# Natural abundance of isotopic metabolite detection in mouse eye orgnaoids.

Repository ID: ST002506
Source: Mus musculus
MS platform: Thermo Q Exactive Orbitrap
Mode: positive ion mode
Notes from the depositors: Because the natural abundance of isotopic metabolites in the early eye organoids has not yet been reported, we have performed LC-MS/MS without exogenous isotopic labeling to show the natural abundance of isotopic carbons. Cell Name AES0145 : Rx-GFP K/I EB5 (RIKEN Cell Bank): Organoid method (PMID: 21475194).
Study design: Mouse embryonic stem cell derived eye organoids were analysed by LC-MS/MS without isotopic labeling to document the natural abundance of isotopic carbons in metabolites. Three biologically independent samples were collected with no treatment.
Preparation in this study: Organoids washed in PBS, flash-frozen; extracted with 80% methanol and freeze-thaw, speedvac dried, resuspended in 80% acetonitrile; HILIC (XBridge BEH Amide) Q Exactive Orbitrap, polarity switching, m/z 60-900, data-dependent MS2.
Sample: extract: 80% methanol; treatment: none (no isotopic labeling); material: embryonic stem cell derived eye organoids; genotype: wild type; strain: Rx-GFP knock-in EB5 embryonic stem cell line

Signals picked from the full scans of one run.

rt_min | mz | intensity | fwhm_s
16.56 | 198.1326 | 1.1e5 | 51
16.56 | 259.1067 | 9.9e4 | 29
16.59 | 175.1047 | 5.3e5 | 24
16.59 | 175.1010 | 2.6e5 | 15
16.59 | 171.1585 | 1.2e5 | 82
16.59 | 170.1553 | 7.8e4 | 84
16.62 | 524.3438 | 1.2e5 | 15
16.62 | 168.1125 | 1.1e5 | 20
16.62 | 60.0556 | 1.1e5 | 13
16.62 | 713.4072 | 1.1e5 | 8
16.62 | 87.0738 | 6.4e4 | 23
16.64 | 157.1082 | 3.0e5 | 21
16.64 | 539.2991 | 2.1e5 | 28
16.64 | 546.3267 | 1.3e5 | 18
16.64 | 73.0627 | 1.0e5 | 16
16.64 | 169.1335 | 9.2e4 | 84
16.67 | 213.0744 | 1.1e6 | 57
16.67 | 193.1188 | 2.3e5 | 77
16.67 | 251.0850 | 2.1e5 | 45
16.67 | 133.0967 | 2.1e5 | 44
16.67 | 165.1018 | 1.4e5 | 39
16.67 | 167.0810 | 9.2e4 | 15
16.70 | 343.2054 | 7.3e5 | 42
16.70 | 358.1839 | 5.8e5 | 34
16.70 | 147.1317 | 3.3e5 | 13
16.70 | 74.0229 | 1.6e5 | 16
16.70 | 204.1430 | 1.3e5 | 52
16.70 | 165.1048 | 1.1e5 | 74
16.70 | 99.0552 | 9.1e4 | 99
16.72 | 147.1045 | 7.1e5 | 20
16.72 | 61.0398 | 2.6e5 | 233
16.72 | 130.0762 | 1.5e5 | 54
16.72 | 175.0740 | 1.3e5 | 29
16.72 | 381.1612 | 9.4e4 | 11
16.75 | 130.0791 | 2.2e5 | 13
16.75 | 147.1480 | 1.9e5 | 85
16.75 | 129.0738 | 1.0e5 | 107
16.75 | 152.0704 | 6.9e4 | 94
16.75 | 78.0671 | 6.2e4 | 21
16.78 | 130.0809 | 7.0e5 | 16
